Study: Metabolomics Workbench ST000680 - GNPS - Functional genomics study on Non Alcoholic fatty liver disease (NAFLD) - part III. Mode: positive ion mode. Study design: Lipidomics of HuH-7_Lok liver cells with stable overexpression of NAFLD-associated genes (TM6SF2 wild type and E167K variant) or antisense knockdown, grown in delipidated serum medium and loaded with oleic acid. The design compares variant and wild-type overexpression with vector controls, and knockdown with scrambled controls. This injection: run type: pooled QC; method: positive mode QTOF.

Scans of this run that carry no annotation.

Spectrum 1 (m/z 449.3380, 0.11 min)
414.2811 | 70
405.0417 | 138
404.9602 | 242
389.0618 | 34
389.0312 | 226
388.9212 | 68
386.3466 | 101
368.3198 | 66
348.1737 | 64
344.9576 | 127
195.1186 | 48
171.1470 | 239
171.1094 | 67
59.0626 | 1000

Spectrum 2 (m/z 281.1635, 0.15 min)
281.1636 | 323
207.0896 | 226
206.0859 | 80
205.0838 | 52
198.0875 | 22
158.9937 | 23
151.0275 | 1000
150.0258 | 814
149.0227 | 589
123.0334 | 36
122.0329 | 35
121.0263 | 32

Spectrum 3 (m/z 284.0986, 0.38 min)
284.0981 | 312
245.9631 | 81
208.0137 | 196
207.9845 | 96
202.9708 | 143
201.9335 | 1000
186.8239 | 85
185.9558 | 153
185.9422 | 184
152.0551 | 918
135.0312 | 111
114.8937 | 221
112.8951 | 703
109.9180 | 104

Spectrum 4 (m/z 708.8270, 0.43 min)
708.8264 | 941
626.8367 | 20
610.8495 | 1000
528.8435 | 113
512.8714 | 763
430.8673 | 65
414.8936 | 412
332.8925 | 605
316.9187 | 467
234.9156 | 412
218.9410 | 112
136.9395 | 173

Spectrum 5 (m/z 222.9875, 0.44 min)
222.9875 | 1000
205.1152 | 6
177.0523 | 20
149.0216 | 125
145.0730 | 8
140.9366 | 93
138.9416 | 37
136.9389 | 10
122.9250 | 10
121.0543 | 9
121.0349 | 7
121.0261 | 13
95.0868 | 8
65.0408 | 8

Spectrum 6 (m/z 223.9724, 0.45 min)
223.9698 | 1000
207.1586 | 185
207.0999 | 13
206.9588 | 9
205.9649 | 11
151.0953 | 8
149.9986 | 8
131.1090 | 37
122.9598 | 7
117.0891 | 13
94.9272 | 12
73.0658 | 56
72.0789 | 8
59.0518 | 17

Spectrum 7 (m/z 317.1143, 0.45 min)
317.1132 | 498
234.9165 | 217
218.9425 | 500
136.9399 | 1000

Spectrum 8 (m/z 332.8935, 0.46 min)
332.8929 | 348
234.9164 | 812
136.9399 | 1000

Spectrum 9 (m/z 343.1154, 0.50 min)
343.1174 | 1000
325.2145 | 36
308.1902 | 25
302.1441 | 121
301.1709 | 25
269.0801 | 31
261.1006 | 51
255.1001 | 31
245.1168 | 32
227.0588 | 33
221.1243 | 22
213.0527 | 83
180.0508 | 51
136.9412 | 26

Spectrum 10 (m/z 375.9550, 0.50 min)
375.9587 | 307
359.2392 | 300
359.2149 | 300
359.1132 | 150
341.2341 | 293
341.1958 | 439
341.1732 | 146
331.9689 | 144
278.0904 | 1000
229.9930 | 481
195.9766 | 987
153.0881 | 163
151.9516 | 163
88.1102 | 246

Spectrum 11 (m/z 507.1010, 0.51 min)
507.1023 | 1000
425.1361 | 378
409.1635 | 15

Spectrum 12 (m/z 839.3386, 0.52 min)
839.3423 | 199
453.1669 | 1000
425.1360 | 503

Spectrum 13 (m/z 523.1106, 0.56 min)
523.1057 | 78
425.1365 | 1000

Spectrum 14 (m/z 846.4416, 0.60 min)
846.4395 | 252
432.2372 | 535
415.2105 | 1000
397.1987 | 28
295.1170 | 24
281.1380 | 83
135.0808 | 37
119.0861 | 121

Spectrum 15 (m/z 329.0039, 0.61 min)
329.0049 | 1000
312.2497 | 20
312.1892 | 35
311.1610 | 22
294.1674 | 43
252.9974 | 500
251.0009 | 245
176.9869 | 295
174.9919 | 472
157.0975 | 38
119.0481 | 62
100.9892 | 31
99.0389 | 22
98.9852 | 982

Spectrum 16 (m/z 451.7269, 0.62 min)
434.2137 | 1000
433.2055 | 999
416.3159 | 245
298.1338 | 829
239.1601 | 742
158.1721 | 151
145.1209 | 506
73.0692 | 395
73.0660 | 308

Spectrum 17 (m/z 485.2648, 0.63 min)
485.2624 | 1000
483.7390 | 9
483.7219 | 9
468.3342 | 98
468.1695 | 12
467.3117 | 15
450.3292 | 9
425.1284 | 21
284.1879 | 12
283.1883 | 7
283.1733 | 10
159.0974 | 7
71.0833 | 8
71.0622 | 320

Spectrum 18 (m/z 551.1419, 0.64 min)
551.1395 | 104
453.1663 | 1000

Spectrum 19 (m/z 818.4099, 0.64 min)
818.4164 | 414
432.2378 | 517
415.2101 | 1000
404.2075 | 135
387.1793 | 324
281.1386 | 43
135.0809 | 28
119.0856 | 95

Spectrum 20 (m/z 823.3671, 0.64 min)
823.3747 | 402
455.1674 | 21
453.1700 | 141
437.1928 | 1000
409.2343 | 27
409.1617 | 163

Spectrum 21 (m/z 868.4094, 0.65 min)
454.1700 | 1000
453.1658 | 986

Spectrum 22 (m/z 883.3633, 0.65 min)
883.3616 | 251
469.1603 | 248
453.1671 | 1000
437.1969 | 21

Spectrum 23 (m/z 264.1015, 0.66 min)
264.1049 | 117
247.0790 | 1000
246.1537 | 21
219.1747 | 36
155.0158 | 167
91.0556 | 171

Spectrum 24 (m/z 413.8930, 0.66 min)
341.1773 | 565
285.1393 | 221
267.1207 | 1000
221.1200 | 260
166.0727 | 113
135.0784 | 152
134.0723 | 253
133.0691 | 252
119.0853 | 347
88.1139 | 727

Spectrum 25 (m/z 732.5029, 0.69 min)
454.1692 | 156
453.1669 | 109
318.2993 | 1000

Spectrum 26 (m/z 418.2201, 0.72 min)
418.2208 | 1000
401.2271 | 34
284.1487 | 25
283.1491 | 18
267.1271 | 19
137.0862 | 20
136.0844 | 41
135.0805 | 49
133.0656 | 33
122.0981 | 17
121.0940 | 112
120.0896 | 361
119.0864 | 366
107.0874 | 16

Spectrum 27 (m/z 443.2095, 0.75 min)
443.2073 | 1000
426.3661 | 12
425.2951 | 12
383.1774 | 14
360.9484 | 28
339.2976 | 83
307.1062 | 17
291.1238 | 15
170.1529 | 34
135.0821 | 33
133.0619 | 21
119.0848 | 537
117.0668 | 22
59.0638 | 29

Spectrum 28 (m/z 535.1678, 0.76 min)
535.1636 | 236
475.1454 | 101
453.1660 | 1000
437.1935 | 73

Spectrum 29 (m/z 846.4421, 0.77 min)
846.4403 | 174
432.2372 | 328
415.2103 | 1000
281.1378 | 64
135.0803 | 26
119.0858 | 89

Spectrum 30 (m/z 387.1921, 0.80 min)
387.1942 | 1000
370.1846 | 557
369.1844 | 21
331.1296 | 879
314.1240 | 361
313.1200 | 98
275.0683 | 96
258.0594 | 25
231.0784 | 58
227.0448 | 27
175.0149 | 335
83.0507 | 37
